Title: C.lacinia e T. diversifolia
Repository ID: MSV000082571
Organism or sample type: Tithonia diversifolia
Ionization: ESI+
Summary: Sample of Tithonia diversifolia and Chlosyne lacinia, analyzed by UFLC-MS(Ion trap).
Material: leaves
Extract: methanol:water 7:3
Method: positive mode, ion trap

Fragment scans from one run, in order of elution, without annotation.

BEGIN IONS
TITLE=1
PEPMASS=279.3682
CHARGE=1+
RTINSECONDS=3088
149.1064 999
201.1060 72
205.1273 679
219.1369 642
223.1350 75
END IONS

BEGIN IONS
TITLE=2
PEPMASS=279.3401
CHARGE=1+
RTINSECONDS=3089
119.1168 43
149.1425 999
201.1449 266
205.0995 558
219.1371 951
252.2734 49
END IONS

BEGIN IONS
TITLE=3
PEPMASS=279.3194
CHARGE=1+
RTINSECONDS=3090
149.1423 999
167.1037 51
173.1850 54
201.0949 177
205.1462 468
219.1094 974
221.2106 56
261.2049 93
END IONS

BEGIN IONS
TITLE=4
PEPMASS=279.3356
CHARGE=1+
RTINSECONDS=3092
149.1406 965
167.1413 85
191.1556 109
201.1411 93
205.0077 320
219.1256 999
262.0245 50
END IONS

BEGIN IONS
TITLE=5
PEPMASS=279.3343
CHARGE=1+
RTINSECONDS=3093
149.1262 999
201.1144 98
205.1405 588
219.1624 877
261.1961 94
END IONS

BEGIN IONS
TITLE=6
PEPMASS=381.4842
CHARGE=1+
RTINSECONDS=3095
149.1714 54
163.1835 67
165.2070 114
169.2073 109
173.1443 76
179.1886 121
181.1937 248
187.2053 140
189.0758 70
197.1474 453
199.1425 272
201.1065 174
203.2359 70
205.1802 57
207.1312 47
215.1663 645
217.2069 106
221.1244 63
225.1554 389
231.0723 97
233.1334 99
243.1718 999
247.1599 149
261.1979 543
275.1876 166
279.1635 103
293.2178 195
363.9395 85
END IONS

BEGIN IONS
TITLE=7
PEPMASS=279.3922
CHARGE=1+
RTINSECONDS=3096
149.1385 998
201.1466 103
205.1391 536
219.1250 999
END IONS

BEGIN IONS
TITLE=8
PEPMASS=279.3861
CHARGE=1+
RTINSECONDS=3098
149.1187 478
201.1042 168
205.1773 294
219.1246 999
END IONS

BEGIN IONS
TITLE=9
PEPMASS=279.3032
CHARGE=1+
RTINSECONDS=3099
149.1253 748
167.0787 47
201.1438 160
205.1139 306
219.1471 999
END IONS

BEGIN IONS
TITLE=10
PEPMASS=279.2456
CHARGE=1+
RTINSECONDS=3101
133.1482 70
149.1411 999
201.1359 268
204.8129 90
205.1169 378
219.1246 582
END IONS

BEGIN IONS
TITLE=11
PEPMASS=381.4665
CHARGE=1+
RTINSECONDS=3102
153.1482 43
157.2013 40
173.1335 173
179.1823 116
181.1856 263
183.1784 70
187.2075 94
193.1236 54
197.1515 491
199.1425 95
201.1904 190
205.1669 152
215.1677 792
225.1933 338
233.1657 53
243.2031 999
247.2073 85
261.1844 829
275.2210 139
279.1711 44
293.2001 137
363.1754 88
END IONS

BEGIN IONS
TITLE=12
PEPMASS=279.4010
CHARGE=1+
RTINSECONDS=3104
149.1112 983
201.1660 141
205.1069 549
219.1221 999
223.2119 87
238.0854 55
END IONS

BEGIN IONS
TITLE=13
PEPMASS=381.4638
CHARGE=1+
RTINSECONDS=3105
147.1250 60
149.1149 98
154.1798 73
161.2115 133
163.1493 176
169.1366 100
173.1792 159
175.1039 72
179.2071 80
181.1660 316
187.1797 203
197.1781 461
199.1721 230
201.1854 156
205.1693 138
215.2029 876
217.2014 129
225.1364 554
229.1990 80
233.1227 101
243.1697 999
247.1996 69
251.0546 67
261.1955 806
275.1829 365
279.2354 102
293.1611 131
363.2604 132
END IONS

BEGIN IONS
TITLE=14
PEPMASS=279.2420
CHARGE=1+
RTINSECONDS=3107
149.1284 835
173.1565 42
201.1286 205
205.1387 462
219.1460 999
223.1845 74
261.1988 41
END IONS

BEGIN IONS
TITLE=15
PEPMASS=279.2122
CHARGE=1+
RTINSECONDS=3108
107.1167 48
149.0871 928
197.0857 82
201.1112 90
205.1456 358
219.1441 999
END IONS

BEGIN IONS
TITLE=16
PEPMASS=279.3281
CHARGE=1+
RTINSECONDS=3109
149.1231 793
175.1482 50
201.0843 84
205.1301 438
219.1287 999
261.2912 42
END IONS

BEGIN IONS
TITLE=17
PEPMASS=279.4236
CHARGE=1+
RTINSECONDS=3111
149.1186 999
201.1268 147
204.8632 115
205.1405 264
219.1258 832
261.2316 40
END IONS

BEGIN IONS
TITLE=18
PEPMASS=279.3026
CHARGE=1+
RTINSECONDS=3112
149.1056 718
201.2068 131
203.9318 71
205.1344 551
219.1375 999
END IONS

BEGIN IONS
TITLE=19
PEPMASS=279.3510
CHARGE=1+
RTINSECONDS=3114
149.1032 999
163.1167 43
201.1887 183
205.0831 376
215.1483 48
219.1181 720
222.2420 48
251.2117 53
END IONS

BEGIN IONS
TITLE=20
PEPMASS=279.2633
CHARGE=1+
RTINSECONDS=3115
149.1377 999
167.0603 41
201.1192 247
205.0659 343
205.2325 54
215.1433 97
219.0859 925
243.1917 87
251.9293 48
261.1942 57
END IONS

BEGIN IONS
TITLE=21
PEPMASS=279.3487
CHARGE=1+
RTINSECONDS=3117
149.1425 999
201.1068 164
205.1454 785
219.1270 963
243.1477 77
263.2733 46
END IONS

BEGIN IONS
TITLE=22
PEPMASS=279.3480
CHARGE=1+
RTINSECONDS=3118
149.1323 999
201.1820 263
205.1257 512
219.1259 879
261.1676 71
END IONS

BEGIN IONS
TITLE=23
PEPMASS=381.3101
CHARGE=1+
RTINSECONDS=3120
149.1833 78
161.1595 57
163.1338 75
169.2028 75
172.9723 58
173.2193 78
179.1640 61
181.1668 354
187.1816 194
193.2418 67
197.1872 442
199.1285 133
201.1778 126
203.1736 100
205.1312 85
215.1958 758
217.0767 150
225.2016 419
233.1990 287
243.1552 999
247.1699 149
261.1882 699
275.2090 310
279.1356 136
293.1715 123
349.1331 75
363.1388 64
363.3874 82
END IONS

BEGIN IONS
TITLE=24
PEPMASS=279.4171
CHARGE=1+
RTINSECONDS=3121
149.1136 819
191.1416 56
201.0728 138
201.2355 43
205.1391 530
219.1460 999
261.2578 78
END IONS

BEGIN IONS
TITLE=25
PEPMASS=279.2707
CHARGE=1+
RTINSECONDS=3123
149.1507 999
201.1062 111
205.1171 297
219.1296 777
223.1913 66
243.0654 42
261.1813 84
END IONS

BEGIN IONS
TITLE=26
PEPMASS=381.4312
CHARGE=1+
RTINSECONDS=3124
135.1723 58
157.2035 69
163.1499 212
169.1785 126
173.1541 175
175.1177 93
179.1833 127
181.1575 380
187.2342 121
191.1965 68
197.1711 443
199.2334 235
200.0575 61
201.1893 240
205.1838 99
215.1919 749
217.2111 81
225.1975 468
229.2372 128
233.2176 85
243.1480 999
247.1898 66
257.2329 92
261.1710 802
275.2181 357
279.1179 144
293.2309 307
331.2371 77
END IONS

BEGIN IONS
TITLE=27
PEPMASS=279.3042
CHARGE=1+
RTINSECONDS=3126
149.1226 999
201.1266 194
205.1011 509
219.1131 672
233.1794 41
243.3046 64
261.2832 132
END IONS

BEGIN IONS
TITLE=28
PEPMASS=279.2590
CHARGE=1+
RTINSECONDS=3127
149.1111 749
191.0327 52
201.0928 120
205.1158 323
219.1486 999
259.9919 46
261.1735 40
END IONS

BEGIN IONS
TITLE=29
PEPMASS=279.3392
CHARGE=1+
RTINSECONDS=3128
149.1098 999
158.9293 60
191.0776 66
201.0591 203
205.1286 376
215.0234 51
219.1108 802
END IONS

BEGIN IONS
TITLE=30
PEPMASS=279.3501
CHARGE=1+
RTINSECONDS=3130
149.1390 999
201.1039 243
205.1121 819
219.1359 902
261.1747 62
END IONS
